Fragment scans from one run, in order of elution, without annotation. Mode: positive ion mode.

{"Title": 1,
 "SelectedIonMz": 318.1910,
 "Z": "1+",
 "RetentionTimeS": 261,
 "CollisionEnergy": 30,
 "mz_array": [61.749,63.385,68.570,80.856,153.249,231.048],
 "intensity_array": [81.1,84.5,79.1,97.8,99.5,100.0]}

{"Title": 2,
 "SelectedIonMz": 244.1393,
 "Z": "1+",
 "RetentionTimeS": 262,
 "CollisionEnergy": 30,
 "mz_array": [92.104,94.982,101.009,101.950,119.019,124.025,137.030,142.035,160.045,160.987,161.066,179.076,196.081,203.117],
 "intensity_array": [8.9,6.2,25.1,15.9,95.5,9.6,16.4,65.7,15.2,11.5,100.0,39.7,7.5,6.4]}

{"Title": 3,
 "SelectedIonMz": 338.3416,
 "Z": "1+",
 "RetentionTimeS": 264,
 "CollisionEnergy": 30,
 "mz_array": [81.071,83.086,92.102,97.102,138.058,238.060,256.263,338.341],
 "intensity_array": [23.0,45.6,37.2,55.7,22.6,24.9,85.8,100.0]}

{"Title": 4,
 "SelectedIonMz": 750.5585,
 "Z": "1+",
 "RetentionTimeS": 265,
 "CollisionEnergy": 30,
 "mz_array": [64.036,88.113,92.101,92.106,106.934,240.253,384.797,388.827],
 "intensity_array": [19.7,100.0,26.5,36.0,26.2,24.9,25.4,23.4]}

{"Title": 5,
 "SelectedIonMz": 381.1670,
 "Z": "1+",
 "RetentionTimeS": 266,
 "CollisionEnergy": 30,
 "mz_array": [86.023,92.102,151.909,271.013,283.965,341.769,381.166],
 "intensity_array": [39.3,39.7,34.7,38.2,36.8,38.3,100.0]}

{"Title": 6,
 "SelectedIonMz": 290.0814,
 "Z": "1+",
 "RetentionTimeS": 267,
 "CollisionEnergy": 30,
 "mz_array": [92.103,127.075,145.966,163.977,169.086,169.966,187.977,205.987,227.128,246.018,248.034],
 "intensity_array": [2.2,2.1,4.4,4.5,5.4,2.5,21.2,100.0,2.6,12.0,10.2]}

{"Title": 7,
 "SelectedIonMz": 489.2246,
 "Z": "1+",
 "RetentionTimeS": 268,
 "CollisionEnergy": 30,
 "mz_array": [59.061,119.023,367.390,478.863,489.220],
 "intensity_array": [67.5,31.5,38.7,40.4,100.0]}

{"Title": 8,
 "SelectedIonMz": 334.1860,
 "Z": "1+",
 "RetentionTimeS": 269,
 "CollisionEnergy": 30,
 "mz_array": [97.066,105.062,136.113,152.039,160.915,216.920,267.317],
 "intensity_array": [100.0,80.4,66.4,71.4,80.4,70.0,79.8]}

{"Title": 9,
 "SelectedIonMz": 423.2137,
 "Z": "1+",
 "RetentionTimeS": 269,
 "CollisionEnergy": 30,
 "mz_array": [53.901,92.101,339.693,353.904,423.211],
 "intensity_array": [57.2,100.0,74.8,73.2,97.8]}

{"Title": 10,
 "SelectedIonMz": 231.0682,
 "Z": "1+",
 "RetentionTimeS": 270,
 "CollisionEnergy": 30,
 "mz_array": [78.947,92.100,92.105,210.224],
 "intensity_array": [95.2,99.2,100.0,94.4]}

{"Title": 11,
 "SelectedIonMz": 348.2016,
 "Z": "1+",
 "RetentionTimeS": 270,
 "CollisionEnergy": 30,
 "mz_array": [92.106,169.085,183.114,188.237,201.944,234.099],
 "intensity_array": [58.9,100.0,60.7,67.3,69.2,61.0]}

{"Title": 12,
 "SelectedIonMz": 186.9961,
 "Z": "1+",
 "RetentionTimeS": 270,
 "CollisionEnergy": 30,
 "mz_array": [98.984,104.993,105.002,109.065,127.076,145.967,150.196,163.977,165.984,167.027],
 "intensity_array": [18.1,100.0,19.1,19.5,22.7,47.2,18.4,26.1,19.3,21.3]}

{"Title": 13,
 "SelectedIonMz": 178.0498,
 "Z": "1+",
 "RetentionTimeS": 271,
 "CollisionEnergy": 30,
 "mz_array": [71.979,92.104,153.968,173.946],
 "intensity_array": [60.2,71.9,100.0,74.1]}

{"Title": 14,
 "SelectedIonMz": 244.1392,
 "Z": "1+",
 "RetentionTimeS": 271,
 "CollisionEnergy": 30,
 "mz_array": [57.924,86.940,92.107,101.009,101.950,119.019,124.025,137.029,142.035,160.046,161.066,179.076,179.941,179.958],
 "intensity_array": [7.4,5.9,6.7,25.1,21.2,100.0,7.8,31.1,52.8,14.7,83.2,49.3,7.9,10.4]}

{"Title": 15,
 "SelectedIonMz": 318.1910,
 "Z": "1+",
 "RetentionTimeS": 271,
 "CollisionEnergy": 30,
 "mz_array": [50.712,57.302,74.659,75.035,92.102,100.722,108.165,109.065,239.365],
 "intensity_array": [62.5,62.5,76.2,80.0,100.0,64.7,67.3,71.7,91.6]}

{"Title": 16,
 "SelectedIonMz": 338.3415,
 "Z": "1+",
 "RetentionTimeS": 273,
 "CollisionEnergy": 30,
 "mz_array": [57.071,69.071,71.086,83.086,92.104,95.086,108.959,109.102,121.102,149.132,153.869,154.109,256.263,338.340],
 "intensity_array": [23.5,28.9,14.0,24.8,15.1,25.9,12.5,14.1,15.9,20.0,14.4,17.5,47.4,100.0]}

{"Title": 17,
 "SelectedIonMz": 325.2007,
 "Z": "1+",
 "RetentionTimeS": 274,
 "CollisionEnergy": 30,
 "mz_array": [62.978,132.553,184.455,284.294,302.601],
 "intensity_array": [14.3,19.4,16.7,100.0,17.1]}

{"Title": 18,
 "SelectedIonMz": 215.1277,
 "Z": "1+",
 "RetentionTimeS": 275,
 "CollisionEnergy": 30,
 "mz_array": [55.035,61.091,80.013,92.104,98.985,215.125],
 "intensity_array": [47.4,58.3,55.6,100.0,76.4,63.5]}

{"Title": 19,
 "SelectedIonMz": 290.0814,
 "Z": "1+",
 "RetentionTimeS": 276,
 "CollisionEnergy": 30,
 "mz_array": [127.075,145.967,163.977,169.086,169.966,187.977,205.988,228.009,246.019,248.034],
 "intensity_array": [2.3,3.5,2.3,5.4,2.1,21.5,100.0,2.1,13.2,8.6]}

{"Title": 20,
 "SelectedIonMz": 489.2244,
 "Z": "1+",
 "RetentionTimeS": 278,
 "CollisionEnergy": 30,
 "mz_array": [59.061,78.981,92.101,231.732,427.032,489.222],
 "intensity_array": [32.1,22.0,36.4,28.7,29.7,100.0]}

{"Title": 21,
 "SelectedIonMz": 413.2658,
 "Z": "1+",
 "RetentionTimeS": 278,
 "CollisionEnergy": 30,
 "mz_array": [64.042,135.081,169.878,189.133,191.106],
 "intensity_array": [41.8,63.3,48.2,53.6,100.0]}

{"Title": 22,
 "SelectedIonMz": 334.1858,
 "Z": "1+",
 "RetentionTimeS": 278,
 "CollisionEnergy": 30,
 "mz_array": [80.090,88.001,161.176,188.101],
 "intensity_array": [82.5,86.9,98.9,100.0]}

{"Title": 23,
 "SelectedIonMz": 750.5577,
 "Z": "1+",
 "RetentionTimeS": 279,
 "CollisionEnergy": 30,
 "mz_array": [88.113,92.103,155.045,370.102,457.660,715.684],
 "intensity_array": [100.0,31.9,31.1,30.3,31.7,31.9]}

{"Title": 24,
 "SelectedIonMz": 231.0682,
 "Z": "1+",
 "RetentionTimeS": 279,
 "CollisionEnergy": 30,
 "mz_array": [65.892,78.025,92.100,92.105,97.887,111.044,125.097,129.055,162.128],
 "intensity_array": [55.5,67.4,70.0,100.0,79.8,96.6,86.1,80.3,74.3]}

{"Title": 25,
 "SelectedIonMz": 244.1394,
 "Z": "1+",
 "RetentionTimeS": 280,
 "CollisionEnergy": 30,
 "mz_array": [92.103,101.009,101.950,114.033,119.019,137.030,142.035,160.046,161.066,179.076],
 "intensity_array": [10.4,27.0,10.8,8.2,100.0,27.5,69.7,33.9,78.5,42.8]}

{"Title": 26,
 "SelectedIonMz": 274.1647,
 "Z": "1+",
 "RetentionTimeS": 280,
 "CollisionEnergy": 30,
 "mz_array": [93.889,109.081,112.919,119.056,157.045],
 "intensity_array": [86.4,100.0,87.9,99.7,81.6]}

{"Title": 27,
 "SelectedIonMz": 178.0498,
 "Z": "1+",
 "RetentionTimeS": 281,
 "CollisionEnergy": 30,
 "mz_array": [75.001,88.985,92.101,118.123,153.967,162.080],
 "intensity_array": [43.5,60.9,87.8,55.1,100.0,46.4]}

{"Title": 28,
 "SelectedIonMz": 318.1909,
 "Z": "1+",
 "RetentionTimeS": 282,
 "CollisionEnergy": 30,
 "mz_array": [58.884,69.271,69.910,74.917,85.397,93.768,99.044,125.308,169.529,238.351,303.581],
 "intensity_array": [73.6,75.5,81.5,80.2,80.3,96.6,90.9,81.0,100.0,77.4,99.9]}

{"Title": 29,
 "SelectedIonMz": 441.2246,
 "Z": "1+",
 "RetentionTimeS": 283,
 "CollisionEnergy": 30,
 "mz_array": [78.893,92.104,158.139,441.222],
 "intensity_array": [25.2,43.4,29.0,100.0]}

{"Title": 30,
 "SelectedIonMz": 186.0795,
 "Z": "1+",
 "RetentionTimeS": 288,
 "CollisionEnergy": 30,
 "mz_array": [59.062,92.103,103.006,116.085,121.017,139.027,143.981,144.032,168.138],
 "intensity_array": [16.3,38.4,31.2,20.2,100.0,29.0,26.4,46.7,30.7]}

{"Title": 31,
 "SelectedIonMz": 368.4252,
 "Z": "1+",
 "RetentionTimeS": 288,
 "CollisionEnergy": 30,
 "mz_array": [50.212,52.594,53.524,58.166,131.418,147.135,200.456,368.423],
 "intensity_array": [8.9,7.6,7.2,7.5,11.6,8.7,10.1,100.0]}

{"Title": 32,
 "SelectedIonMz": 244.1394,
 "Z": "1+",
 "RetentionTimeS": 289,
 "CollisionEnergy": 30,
 "mz_array": [92.102,101.009,101.950,119.019,119.960,124.025,137.029,142.035,143.055,160.046,160.987,161.066,179.076,179.959,179.977,184.082,202.093,208.801],
 "intensity_array": [5.3,26.4,7.8,100.0,4.0,10.2,30.6,62.2,4.7,13.1,5.3,86.8,58.5,4.6,6.9,9.0,3.7,2.3]}

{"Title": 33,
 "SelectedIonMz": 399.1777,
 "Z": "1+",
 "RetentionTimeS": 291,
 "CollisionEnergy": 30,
 "mz_array": [58.042,63.051,151.858,195.248,206.835,213.823,234.913,345.814,379.276,399.177],
 "intensity_array": [26.7,25.9,30.3,31.8,35.6,28.8,34.8,33.4,34.5,100.0]}

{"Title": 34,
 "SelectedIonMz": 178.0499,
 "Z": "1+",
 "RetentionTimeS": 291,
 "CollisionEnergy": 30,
 "mz_array": [118.123,127.112],
 "intensity_array": [100.0,75.1]}

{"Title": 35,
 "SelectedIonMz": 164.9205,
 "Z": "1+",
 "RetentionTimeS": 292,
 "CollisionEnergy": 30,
 "mz_array": [100.956,123.080,142.034,147.080,164.920],
 "intensity_array": [8.4,14.3,12.3,11.5,100.0]}

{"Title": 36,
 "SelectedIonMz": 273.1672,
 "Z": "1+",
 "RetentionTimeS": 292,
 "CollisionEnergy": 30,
 "mz_array": [50.405,53.759,58.612,61.354,66.513,72.390,80.357,84.630,101.190,103.454,226.067,244.174,273.166],
 "intensity_array": [9.6,8.5,10.0,10.2,10.3,12.0,9.6,11.2,11.2,10.5,11.1,13.3,100.0]}

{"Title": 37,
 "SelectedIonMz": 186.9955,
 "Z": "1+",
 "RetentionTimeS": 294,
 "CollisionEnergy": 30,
 "mz_array": [84.885,104.993,106.119,171.164],
 "intensity_array": [8.4,100.0,7.3,8.1]}

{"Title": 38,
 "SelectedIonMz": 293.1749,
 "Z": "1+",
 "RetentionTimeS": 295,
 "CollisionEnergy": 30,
 "mz_array": [57.071,92.102,128.954,149.970,160.001,209.117,237.111,293.173],
 "intensity_array": [15.7,32.9,46.4,16.7,18.1,23.7,42.6,100.0]}

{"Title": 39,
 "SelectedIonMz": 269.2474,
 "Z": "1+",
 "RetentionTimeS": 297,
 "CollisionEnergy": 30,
 "mz_array": [92.104,93.106,95.086,104.993,186.995],
 "intensity_array": [10.3,12.7,14.7,100.0,14.0]}

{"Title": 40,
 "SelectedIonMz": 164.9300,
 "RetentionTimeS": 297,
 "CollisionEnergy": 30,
 "mz_array": [62.983,73.030,117.971,119.019,123.081,137.029,142.035,151.121,164.931],
 "intensity_array": [19.4,12.4,11.4,34.3,19.7,15.0,41.1,11.8,100.0]}

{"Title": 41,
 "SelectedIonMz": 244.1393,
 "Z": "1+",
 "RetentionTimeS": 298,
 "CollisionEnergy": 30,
 "mz_array": [80.908,95.017,101.009,119.019,137.030,142.035,143.056,156.940,160.023,160.045,161.066,179.076,212.215],
 "intensity_array": [8.2,9.5,17.4,100.0,37.6,71.9,10.5,11.2,9.9,19.3,94.9,60.5,10.1]}

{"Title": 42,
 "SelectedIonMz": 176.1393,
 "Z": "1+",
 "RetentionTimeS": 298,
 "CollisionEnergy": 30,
 "mz_array": [53.448,53.633,55.324,59.668,86.759,99.433,118.086,123.924],
 "intensity_array": [32.4,35.3,31.1,33.7,38.5,32.2,100.0,39.0]}

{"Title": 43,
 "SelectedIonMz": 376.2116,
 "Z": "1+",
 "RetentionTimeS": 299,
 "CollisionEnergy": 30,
 "mz_array": [125.968,135.080,138.965,161.096,177.925,191.106,209.117,256.770,376.211],
 "intensity_array": [14.3,98.4,13.8,16.7,15.9,64.5,100.0,15.5,55.5]}

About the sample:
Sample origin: Homo sapiens
Mass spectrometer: Thermo Q Exactive Orbitrap
Extract: MeOH:MeCN:H2O (5:3:2)
Material: cultured CD34+-derived reticulocytes
Method: lipidomics, positive mode
Project: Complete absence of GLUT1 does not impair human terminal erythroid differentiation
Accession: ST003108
